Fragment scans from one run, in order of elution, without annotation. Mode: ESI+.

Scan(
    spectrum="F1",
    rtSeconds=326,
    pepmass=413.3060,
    mz=[105.0743,107.0865,114.0909,119.0840,129.1012,130.0852,135.0794,144.1015,145.1016,147.1145,149.1307,159.1193,160.1137,187.1016,204.1309,209.1321,253.1975,397.3191,413.3074],
    RelativeIntensity=[14,21,11,15,31,32,10,13,11,27,18,11,15,11,24,11,15,18,100]
)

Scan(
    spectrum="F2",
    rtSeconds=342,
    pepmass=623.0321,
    mz=[125.9890,133.0889,199.1288,227.9597,268.2648,290.9278,291.9377,311.9488,331.9516,373.9641,393.9720,413.9742,415.9738,455.9925,457.9827,475.9899,477.9817,494.0211,540.0072,541.0162,623.0272],
    RelativeIntensity=[32,43,23,38,42,23,35,37,44,25,52,23,33,40,29,71,26,44,50,46,100]
)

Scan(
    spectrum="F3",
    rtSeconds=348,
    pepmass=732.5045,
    mz=[270.2749,282.2788,283.2778,298.2654,299.2789,300.2893,301.2910,313.3241,314.3234,318.3001,319.3025,320.3065,437.1919,438.1933,732.5035],
    RelativeIntensity=[3,13,4,4,3,16,2,7,4,100,25,4,9,3,4]
)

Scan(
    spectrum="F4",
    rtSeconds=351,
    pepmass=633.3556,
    mz=[105.0674,117.0697,130.0892,131.0851,133.0867,144.1061,145.0988,164.1010,177.1079,183.1122,197.1302,243.1424,274.1064,318.2989,633.3555],
    RelativeIntensity=[7,6,7,6,6,12,6,4,7,5,6,6,9,8,100]
)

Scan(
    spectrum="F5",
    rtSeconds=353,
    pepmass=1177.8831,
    mz=[175.1474,181.1218,189.1639,195.1383,215.1792,221.1526,229.1944,243.2104,247.1684,275.2004,321.2567,339.2683,340.2715,357.2811,357.9016,358.2841,359.2856,375.2896,376.2926,393.2999,749.5709,750.5750,767.5822,768.5844,785.5952,786.5989,787.6004,788.6015],
    RelativeIntensity=[3,3,3,4,4,3,3,4,3,3,3,17,4,100,7,77,14,39,8,9,9,4,9,3,70,61,26,4]
)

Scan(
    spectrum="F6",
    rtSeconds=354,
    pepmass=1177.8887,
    mz=[161.1316,175.1483,189.1637,195.1377,201.1637,215.1796,229.1944,243.2106,247.1700,275.2002,321.2584,339.2691,340.2715,357.2812,357.9044,358.2848,359.2860,375.2901,376.2932,393.2997,749.5721,750.5753,767.5822,768.5845,785.5960,786.5995,787.6001,788.6019],
    RelativeIntensity=[4,4,3,5,3,5,3,5,4,5,4,23,5,100,13,73,15,45,10,13,10,5,9,5,70,62,36,4]
)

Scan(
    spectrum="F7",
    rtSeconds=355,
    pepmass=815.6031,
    mz=[159.1160,213.1630,227.1437,241.1944,259.1678,319.2421,337.2517,338.2564,357.2782,369.2793,370.2821,371.2851,387.2898,388.2937,389.2950,405.2992,406.3030,423.3089,424.3102,815.6031],
    RelativeIntensity=[3,5,3,2,2,4,10,2,7,100,24,3,81,19,3,20,6,14,3,3]
)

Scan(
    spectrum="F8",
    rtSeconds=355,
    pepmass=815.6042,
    mz=[159.1172,201.1618,213.1632,227.1417,241.1936,259.1696,319.2411,337.2527,338.2565,357.2784,369.2792,370.2825,371.2856,387.2896,388.2927,389.2970,405.2995,406.3034,423.3099,424.3132,815.6024],
    RelativeIntensity=[2,2,3,3,2,3,5,8,3,5,100,23,3,70,21,3,20,6,11,4,4]
)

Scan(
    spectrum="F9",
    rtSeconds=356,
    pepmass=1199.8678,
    mz=[357.2795,358.2819,415.2823,416.2854,417.2870,433.2931,434.2963,611.4272,807.5729,808.5782,809.5815],
    RelativeIntensity=[8,5,100,28,2,25,5,2,36,24,5]
)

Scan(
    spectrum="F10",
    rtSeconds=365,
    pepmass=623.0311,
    mz=[133.0820,165.0944,181.0851,247.9335,269.9337,282.2812,311.9489,351.9582,353.9572,373.9742,393.9718,415.9745,455.9780,475.9919,477.9883,540.0099,541.0172,558.0122,623.0306],
    RelativeIntensity=[23,39,37,30,22,34,34,47,26,27,51,27,29,29,29,47,49,44,100]
)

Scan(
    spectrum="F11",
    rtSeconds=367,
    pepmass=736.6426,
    mz=[252.2655,264.2668,282.2788,283.2813,284.2869,300.2893,301.2916,302.2967,736.6481],
    RelativeIntensity=[10,4,100,22,2,72,24,3,2]
)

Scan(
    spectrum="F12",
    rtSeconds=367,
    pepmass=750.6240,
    mz=[100.0835,211.2039,252.2690,264.2720,282.2791,283.2830,284.2797,300.2905,301.2938,302.2949,365.3214,383.3271,750.6292],
    RelativeIntensity=[3,6,12,3,100,27,7,88,24,4,4,4,10]
)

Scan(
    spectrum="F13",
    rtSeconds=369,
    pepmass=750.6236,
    mz=[211.2063,252.2687,264.2665,282.2792,283.2821,300.2908,301.2929,302.2918,750.6202],
    RelativeIntensity=[2,5,4,100,17,87,18,3,4]
)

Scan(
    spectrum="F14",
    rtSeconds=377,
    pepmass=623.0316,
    mz=[165.0910,166.0847,226.9718,290.9365,291.9349,308.2188,309.2232,329.9572,331.9514,351.9598,353.9513,393.9718,455.9830,477.9915,478.0491,540.0005,558.0165,621.3739,621.4467,623.0325],
    RelativeIntensity=[52,28,40,29,36,72,30,29,39,46,45,35,34,51,28,100,51,32,37,95]
)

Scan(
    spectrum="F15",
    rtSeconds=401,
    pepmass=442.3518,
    mz=[144.1017,442.3534],
    RelativeIntensity=[5,100]
)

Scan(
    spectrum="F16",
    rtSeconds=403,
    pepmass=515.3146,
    mz=[104.1068,146.9825,257.2425,313.2739,314.2768,459.2479,460.2492,513.4652,515.3116],
    RelativeIntensity=[19,100,19,90,15,64,16,12,21]
)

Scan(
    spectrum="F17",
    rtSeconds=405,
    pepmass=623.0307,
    mz=[135.1167,155.0131,162.1109,274.9414,311.9406,332.9394,351.9700,373.9579,393.9740,455.9838,475.9877,477.9866,540.0081,541.0103,620.3156,621.3105,623.0338],
    RelativeIntensity=[34,48,94,49,57,51,40,53,54,46,88,68,100,40,42,33,54]
)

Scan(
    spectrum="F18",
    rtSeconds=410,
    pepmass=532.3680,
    mz=[107.0845,109.0965,123.1187,137.1291,155.0840,156.0461,200.0861,201.0680,202.0724,213.1201,226.1289,243.0927,260.1151,530.3535,532.3685],
    RelativeIntensity=[6,5,4,6,5,5,5,24,6,4,5,4,6,5,100]
)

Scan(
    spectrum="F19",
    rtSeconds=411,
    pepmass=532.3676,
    mz=[155.0798,173.0738,201.0690,202.0716,209.1057,226.1287,243.0967,260.1190,532.3688],
    RelativeIntensity=[5,3,19,6,5,5,4,12,100]
)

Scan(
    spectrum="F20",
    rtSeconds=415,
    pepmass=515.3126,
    mz=[104.1063,136.9303,146.9817,176.9890,184.0726,199.0102,212.0513,239.2354,240.0999,254.9965,313.2729,314.2747,316.9348,334.9635,415.2193,449.2009,459.2463,460.2495,478.2626,478.3272,479.3304,515.3129],
    RelativeIntensity=[42,2,33,4,6,2,3,2,3,3,29,3,2,2,6,4,100,10,3,6,4,36]
)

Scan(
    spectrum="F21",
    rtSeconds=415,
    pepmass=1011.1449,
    mz=[104.1067,105.1113,459.2465,460.2544,496.3362,497.3411,510.3535,518.3203,519.3249,520.3252,763.4783],
    RelativeIntensity=[20,3,10,3,4,3,4,100,17,2,3]
)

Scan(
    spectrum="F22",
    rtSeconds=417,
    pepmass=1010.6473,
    mz=[104.1055,184.0731,459.2462,460.2442,496.3363,497.3449,510.3633,518.3209,519.3227,520.3282],
    RelativeIntensity=[20,3,15,4,20,8,4,100,11,5]
)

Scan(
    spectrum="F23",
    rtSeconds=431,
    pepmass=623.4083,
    mz=[104.1060,133.1001,165.0921,166.0940,168.1057,188.0890,204.9707,373.9582,393.9694,413.9785,427.3529,455.9858,475.9882,478.0019,540.0059,558.0206],
    RelativeIntensity=[33,29,90,58,37,49,44,39,48,36,39,45,87,57,100,87]
)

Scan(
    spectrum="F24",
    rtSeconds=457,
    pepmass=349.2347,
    mz=[166.0969,347.2130,349.2345],
    RelativeIntensity=[6,8,100]
)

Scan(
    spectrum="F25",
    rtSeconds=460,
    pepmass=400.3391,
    mz=[107.0851,135.1143,137.0570,144.0975,147.1149,148.1217,151.0710,159.1177,160.0755,161.1349,243.2093,317.2515,382.3025,383.3252,400.3398],
    RelativeIntensity=[4,3,5,3,3,4,5,6,9,3,5,4,5,3,100]
)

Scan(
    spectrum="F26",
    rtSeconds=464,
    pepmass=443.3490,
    mz=[103.0546,107.0464,120.0804,131.0464,149.0600,166.0861,167.0875,201.1822,202.1833,238.1668,245.1487,245.2258,245.2638,246.1509,247.1760,257.1420,263.2351,275.1520,293.1618,339.2866,344.2260,365.2733,382.3079,410.3055,428.3146,429.3179,443.3488],
    RelativeIntensity=[3,2,80,5,4,100,5,3,3,3,37,5,3,5,5,3,4,5,3,4,2,2,7,3,50,8,17]
)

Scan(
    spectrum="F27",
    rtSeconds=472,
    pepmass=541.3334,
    mz=[102.0550,541.3342],
    RelativeIntensity=[3,100]
)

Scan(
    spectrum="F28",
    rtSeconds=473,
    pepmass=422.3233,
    mz=[160.0724,169.0228,361.2828,420.2766,422.3226],
    RelativeIntensity=[4,6,4,4,100]
)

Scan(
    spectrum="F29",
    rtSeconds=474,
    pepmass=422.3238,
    mz=[112.9966,313.2766,420.2797,422.3231],
    RelativeIntensity=[5,7,7,100]
)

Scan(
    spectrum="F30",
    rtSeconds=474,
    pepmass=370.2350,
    mz=[121.0990,188.0653,323.2279,352.2935,352.3637,370.2352],
    RelativeIntensity=[5,4,3,4,5,100]
)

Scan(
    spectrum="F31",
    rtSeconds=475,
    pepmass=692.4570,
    mz=[103.0376,120.0799,133.0698,135.0769,141.0036,149.0578,165.0865,166.0852,167.0861,248.2071,291.2342,326.3056,344.2797,347.2193,348.2528,349.2556,392.2159,393.2246,552.5278,553.5517,675.4462,676.4376,692.4545],
    RelativeIntensity=[9,37,5,6,5,5,7,100,11,5,8,6,6,12,83,18,6,6,12,7,7,7,83]
)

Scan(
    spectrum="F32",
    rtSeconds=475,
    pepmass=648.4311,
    mz=[103.0383,120.0776,131.0707,133.0840,135.1159,147.0779,163.0956,165.0894,166.0849,175.1009,193.1612,235.1144,247.2023,291.2277,292.2331,331.2185,348.2542,351.2411,353.2690,505.2634,631.4072,648.4320],
    RelativeIntensity=[10,8,12,13,8,10,5,11,14,6,5,5,17,7,7,5,13,7,17,7,16,100]
)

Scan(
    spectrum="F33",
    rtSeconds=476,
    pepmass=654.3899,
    mz=[321.2303,337.2666,339.2899,353.2688,361.1521,595.3822,654.3882],
    RelativeIntensity=[17,14,18,28,16,29,100]
)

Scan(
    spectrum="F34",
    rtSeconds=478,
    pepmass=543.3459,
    mz=[104.1067,133.0874,146.9810,164.9923,176.9970,288.1390,341.3043,342.3076,417.2173,443.2542,487.2794,488.2833,506.3489,524.3793,529.3727,541.3459,543.3460],
    RelativeIntensity=[36,5,32,3,3,5,42,5,4,4,100,14,4,4,5,4,16]
)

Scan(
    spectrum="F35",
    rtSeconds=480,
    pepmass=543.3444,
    mz=[104.1063,146.9816,230.1232,341.3037,342.3039,355.3274,487.2754,541.3391,543.3367],
    RelativeIntensity=[42,35,25,33,14,15,100,18,13]
)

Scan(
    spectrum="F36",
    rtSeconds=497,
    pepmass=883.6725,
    mz=[304.2598,436.3381,437.3419,438.3445,470.3238,471.3253,472.3311],
    RelativeIntensity=[3,100,18,7,94,34,8]
)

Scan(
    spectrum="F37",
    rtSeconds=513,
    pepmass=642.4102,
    mz=[122.0600,165.0909,166.0933,215.1740,217.0273,220.0373,221.0412,256.0563,274.0648,331.2209,333.2393,334.2430,339.2940,355.2635,429.3683,430.3803,447.3775,448.3830,449.3870,469.3628,642.4024],
    RelativeIntensity=[11,36,11,5,5,17,10,4,15,10,100,28,6,5,11,7,11,7,6,10,11]
)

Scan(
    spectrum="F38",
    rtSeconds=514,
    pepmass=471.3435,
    mz=[165.0873,207.1058,433.3523,469.3073,471.3435],
    RelativeIntensity=[8,5,7,8,100]
)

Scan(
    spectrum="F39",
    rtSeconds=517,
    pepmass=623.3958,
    mz=[163.1447,165.0911,166.0896,167.9973,271.2220,422.2558,429.3716,477.9890,478.9964,540.0016,621.4294],
    RelativeIntensity=[27,100,91,30,38,95,80,27,45,65,30]
)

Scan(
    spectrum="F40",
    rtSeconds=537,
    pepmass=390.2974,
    mz=[109.1035,121.1005,131.0888,132.1007,133.1039,135.1176,145.0983,261.2238,346.3109,374.3171,388.2824,388.3723,390.2969],
    RelativeIntensity=[2,2,1,13,2,2,2,5,5,1,20,2,100]
)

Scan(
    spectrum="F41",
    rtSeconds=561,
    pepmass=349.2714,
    mz=[131.0853,288.2470,306.2501,313.2731,333.2852,349.2714],
    RelativeIntensity=[9,5,8,8,8,100]
)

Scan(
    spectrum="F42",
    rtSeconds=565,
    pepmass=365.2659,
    mz=[305.2466,365.2652],
    RelativeIntensity=[9,100]
)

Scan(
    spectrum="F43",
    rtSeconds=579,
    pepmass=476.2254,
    mz=[135.9807,165.0906,165.9763,167.9735,168.9743,170.9718,183.9832,189.0597,207.1012,211.9792,213.9781,229.9915,230.9901,231.9914,299.1754,300.1833,301.1771,326.1924,327.1763,328.1839,329.1699,345.1825,346.1869,347.1829,382.2205,384.2134,458.2066,476.2230],
    RelativeIntensity=[5,5,17,11,6,6,5,5,13,45,17,7,5,5,13,8,9,7,11,10,9,10,5,4,5,7,6,100]
)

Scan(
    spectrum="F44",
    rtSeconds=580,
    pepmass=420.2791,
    mz=[98.9826,155.0106,267.2675,417.3186,420.2816],
    RelativeIntensity=[10,32,18,11,100]
)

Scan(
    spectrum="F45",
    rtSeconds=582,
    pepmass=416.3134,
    mz=[95.0830,104.0521,109.1015,117.0525,133.0293,150.0583,151.0592,265.2505,292.2611,337.2721,366.2988,367.3058,379.2828,380.2883,396.2897,414.2994,416.3100],
    RelativeIntensity=[12,39,14,22,35,70,11,17,12,29,21,15,100,43,14,11,65]
)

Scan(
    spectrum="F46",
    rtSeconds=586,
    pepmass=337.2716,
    mz=[335.2561,337.2704],
    RelativeIntensity=[19,100]
)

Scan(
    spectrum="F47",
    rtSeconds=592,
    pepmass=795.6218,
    mz=[132.1016,184.0765,188.0682,391.2796,392.3132,393.3193,424.3150,426.2967,427.3020,428.2985],
    RelativeIntensity=[4,5,7,8,65,22,4,100,31,7]
)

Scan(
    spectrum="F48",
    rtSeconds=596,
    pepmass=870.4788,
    mz=[126.0544,138.0537,144.0649,168.0651,186.0752,204.0865,205.0895,264.2673,265.2710,350.1429,366.1389,367.1397,506.4925,512.1960,513.2012,518.4919,536.5036,537.5060,544.4928,554.5135,555.5212,569.2150,698.5524,715.2738,860.6069,861.3341,861.6132,862.3380],
    RelativeIntensity=[13,8,10,11,33,100,13,22,5,16,21,4,6,12,4,11,20,11,6,7,4,5,5,6,9,11,6,6]
)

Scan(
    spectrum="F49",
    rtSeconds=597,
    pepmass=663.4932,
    mz=[133.0987,151.1518,207.2092,257.2099,279.2253,323.1549,337.2683,338.2793,339.2812,351.2517,365.2924,369.2621,473.3846,500.4724,522.5246,523.4722,523.5307,524.4783,524.5395,555.4765,631.4895,647.5208,648.5337,649.5437,661.5347,663.4944],
    RelativeIntensity=[7,4,4,5,5,9,7,4,11,5,6,4,4,6,15,38,9,6,4,4,6,10,9,4,14,100]
)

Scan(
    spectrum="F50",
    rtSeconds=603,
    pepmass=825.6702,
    mz=[120.0800,121.0835,132.1013,133.1032,149.0594,166.0861,167.0882,265.2518,351.2842,396.3468,397.3498,398.3535,418.3242,430.3310,431.3343,432.3380,433.2913,495.3817,496.3840,566.5477,567.5529],
    RelativeIntensity=[35,5,23,3,3,81,11,4,2,46,14,2,3,100,26,3,3,2,2,14,4]
)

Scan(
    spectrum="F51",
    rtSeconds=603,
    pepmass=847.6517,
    mz=[188.0653,418.3285,419.3306,420.3361,452.3138,453.3152,454.3196],
    RelativeIntensity=[4,95,21,5,100,28,3]
)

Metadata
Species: Homo sapiens
Instrument: maXis
Study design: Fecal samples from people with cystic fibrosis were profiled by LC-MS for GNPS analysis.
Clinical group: cystic fibrosis
Material: feces
Project: CF Fecal study
